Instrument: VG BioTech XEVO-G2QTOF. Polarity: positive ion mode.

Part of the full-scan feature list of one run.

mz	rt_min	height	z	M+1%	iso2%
303.085	2.07	4.6e2	-	-	-
144.066	2.07	4.1e2	-	-	-
371.140	2.07	2.7e2	-	-	-
292.047	2.07	2.0e2	-	-	-
353.134	2.07	1.5e2	-	-	-
320.015	2.07	3.0e2	-	-	-
158.002	2.08	3.8e2	-	-	-
206.099	2.08	3.0e2	-	-	-
131.067	2.08	1.5e2	-	-	-
159.966	2.08	1.3e2	-	-	-
321.019	2.08	1.3e2	-	-	-
169.979	2.08	2.6e2	-	-	-
182.991	2.08	1.3e2	-	-	-
662.187	2.09	3.2e2	-	-	-
180.088	2.09	2.8e2	-	-	-
120.080	2.09	2.2e2	-	-	-
663.182	2.09	1.4e2	-	-	-
181.051	2.10	2.1e2	-	-	-
148.060	2.10	2.4e2	-	-	-
251.135	2.11	1.7e2	-	-	-
343.146	2.11	1.5e2	-	-	-
605.243	2.11	1.3e2	-	-	-
186.957	2.12	2.3e2	-	-	-
190.048	2.12	1.7e2	-	-	-
130.006	2.13	2.1e2	-	-	-
182.960	2.14	2.4e2	-	-	-
163.035	2.15	3.0e2	-	-	-
182.980	2.15	1.8e2	-	-	-
128.953	2.15	1.6e2	-	-	-
190.109	2.15	2.7e2	-	-	-
149.927	2.15	1.3e2	-	-	-
88.112	2.16	3.9e2	-	-	-
190.104	2.16	2.2e2	-	-	-
130.050	2.17	2.3e2	-	-	-
308.096	2.17	3.0e2	1	26	-
355.111	2.17	2.7e2	-	-	-
202.958	2.18	2.3e2	-	-	-
144.102	2.18	1.8e2	-	-	-
193.068	2.18	2.6e2	-	-	-
307.589	2.18	2.1e2	-	-	-
308.089	2.19	4.7e2	-	-	-
128.950	2.19	4.2e2	-	-	-
308.196	2.19	3.7e2	-	-	-
113.965	2.19	2.4e2	-	-	-
106.063	2.19	2.0e2	-	-	-
371.094	2.19	1.6e2	-	-	-
169.975	2.19	3.6e2	-	-	-
106.067	2.19	2.8e2	-	-	-
355.096	2.19	2.5e2	-	-	-
98.985	2.19	1.3e2	-	-	-
368.100	2.22	3.5e2	-	-	-
193.073	2.22	2.1e2	-	-	-
111.985	2.22	1.9e2	-	-	-
443.156	2.22	1.6e2	-	-	-
199.986	2.23	1.3e2	-	-	-
234.112	2.23	2.2e2	-	-	-
286.132	2.23	2.0e2	-	-	-
206.049	2.23	1.8e2	-	-	-
112.018	2.23	1.6e2	-	-	-
110.022	2.23	1.5e2	-	-	-
355.103	2.24	2.7e2	-	-	-
307.583	2.24	1.4e2	-	-	-
169.979	2.25	3.0e2	-	-	-
129.018	2.25	1.4e2	-	-	-
279.101	2.25	1.3e2	-	-	-
531.128	2.26	1.3e2	-	-	-
154.987	2.26	1.5e2	-	-	-
153.141	2.26	1.3e2	-	-	-
103.052	2.27	2.6e2	-	-	-
190.085	2.27	1.9e2	-	-	-
605.239	2.27	1.7e2	-	-	-
89.508	2.27	1.4e2	-	-	-
107.051	2.28	2.4e2	-	-	-
113.962	2.28	1.9e2	-	-	-
127.038	2.28	1.7e2	-	-	-
531.120	2.29	1.5e2	-	-	-
474.102	2.29	1.2e2	-	-	-
517.153	2.30	1.8e2	-	-	-
96.960	2.31	1.6e2	-	-	-
138.090	2.31	1.3e2	-	-	-
485.213	2.32	2.7e2	1	51	-
100.076	2.32	1.7e2	-	-	-
415.099	2.33	3.9e2	-	-	-
415.106	2.33	3.0e2	-	-	-
113.966	2.33	1.7e2	-	-	-
165.054	2.34	2.6e2	-	-	-
251.144	2.37	1.8e2	-	-	-
159.961	2.37	1.4e2	-	-	-
98.984	2.37	1.9e2	-	-	-
111.986	2.37	1.6e2	-	-	-
154.990	2.38	2.7e2	-	-	-
137.059	2.38	1.5e2	-	-	-
169.054	2.39	1.9e2	-	-	-
279.133	2.39	4.4e2	-	-	-
186.956	2.39	3.7e2	-	-	-
169.049	2.40	3.0e2	-	-	-
331.081	2.40	2.8e2	-	-	-
171.993	2.40	2.8e2	-	-	-
129.017	2.40	1.5e2	-	-	-
419.120	2.40	2.6e2	-	-	-
199.987	2.40	2.4e2	-	-	-
113.964	2.40	2.1e2	-	-	-
346.035	2.40	1.8e2	-	-	-
120.082	2.41	2.1e2	-	-	-
113.058	2.41	2.1e2	-	-	-
141.962	2.41	2.0e2	-	-	-
102.016	2.41	1.2e2	-	-	-
112.016	2.42	2.2e2	-	-	-
141.958	2.42	4.5e2	-	-	-
221.129	2.42	1.8e2	-	-	-
140.071	2.42	1.3e2	-	-	-
419.112	2.43	1.8e2	-	-	-
110.019	2.44	3.4e2	-	-	-
234.111	2.44	3.2e2	-	-	-
249.122	2.44	1.7e2	-	-	-
120.080	2.44	1.7e2	-	-	-
112.076	2.45	2.5e2	-	-	-
250.131	2.45	1.4e2	-	-	-
111.019	2.45	3.7e2	-	-	-
660.162	2.45	2.9e2	-	-	-
273.064	2.45	2.1e2	-	-	-
693.191	2.45	1.4e2	-	-	-
382.069	2.46	2.1e2	-	-	-
660.174	2.46	2.0e2	-	-	-
177.054	2.46	1.5e2	-	-	-
727.229	2.47	1.6e2	-	-	-
482.209	2.47	1.4e2	-	-	-
273.073	2.48	1.5e2	-	-	-
708.199	2.48	1.5e2	-	-	-
130.052	2.48	1.4e2	-	-	-
157.049	2.48	1.4e2	-	-	-
219.050	2.48	1.3e2	-	-	-
518.145	2.49	4.0e2	1	24	-
747.159	2.49	4.0e2	-	-	-
762.104	2.49	2.7e2	-	-	-
516.128	2.49	2.1e2	-	-	-
708.185	2.49	2.1e2	-	-	-
393.058	2.49	2.1e2	-	-	-
181.049	2.49	2.0e2	-	-	-
113.061	2.49	1.7e2	-	-	-
745.135	2.49	1.3e2	-	-	-
337.091	2.52	3.0e2	-	-	-
199.989	2.52	1.9e2	-	-	-
327.105	2.52	1.4e2	-	-	-
707.174	2.52	2.3e2	1	52	-
689.180	2.52	2.2e2	-	-	-
171.988	2.52	1.3e2	-	-	-
235.145	2.53	3.8e2	-	-	-
308.093	2.53	2.7e2	-	-	-
89.505	2.53	2.2e2	-	-	-
341.057	2.53	2.2e2	-	-	-
393.054	2.53	1.4e2	-	-	-
517.124	2.53	3.5e2	-	-	-
710.215	2.53	2.6e2	-	-	-
154.987	2.53	1.6e2	-	-	-
515.109	2.54	4.3e2	-	-	-
169.971	2.54	2.4e2	-	-	-
689.159	2.54	2.3e2	-	-	-
184.983	2.54	1.9e2	-	-	-
202.944	2.54	1.8e2	-	-	-
154.994	2.54	1.5e2	-	-	-
353.091	2.54	1.5e2	-	-	-
182.980	2.54	1.5e2	-	-	-
131.070	2.54	1.3e2	-	-	-
146.117	2.55	3.5e2	-	-	-
179.035	2.55	1.6e2	-	-	-
130.049	2.55	1.5e2	-	-	-
689.172	2.56	1.4e2	-	-	-
355.098	2.57	2.9e2	-	-	-
169.981	2.57	2.6e2	-	-	-
113.963	2.57	1.9e2	-	-	-
207.066	2.57	1.8e2	-	-	-
120.081	2.57	1.3e2	-	-	-
169.978	2.57	3.8e2	-	-	-
169.974	2.58	4.1e2	-	-	-
139.039	2.58	3.5e2	-	-	-
307.080	2.58	3.4e2	-	-	-
171.994	2.58	2.9e2	-	-	-
130.007	2.58	2.4e2	-	-	-
122.096	2.58	2.0e2	-	-	-
339.056	2.58	1.4e2	-	-	-
335.110	2.58	2.8e2	-	-	-
105.069	2.58	1.3e2	-	-	-
691.192	2.59	2.2e2	1	26	-
130.050	2.59	2.0e2	-	-	-
710.203	2.59	1.6e2	-	-	-
115.039	2.59	1.5e2	-	-	-
113.059	2.59	1.4e2	-	-	-
148.062	2.59	2.6e2	-	-	-
707.188	2.59	1.6e2	-	-	-
130.961	2.59	1.6e2	-	-	-
169.084	2.59	1.3e2	-	-	-
187.096	2.59	1.2e2	-	-	-
199.987	2.60	2.2e2	-	-	-
186.956	2.61	4.3e2	-	-	-
375.105	2.61	1.4e2	-	-	-
113.062	2.61	1.5e2	-	-	-
169.087	2.61	1.9e2	-	-	-
96.959	2.61	1.3e2	-	-	-
153.124	2.62	1.3e2	-	-	-
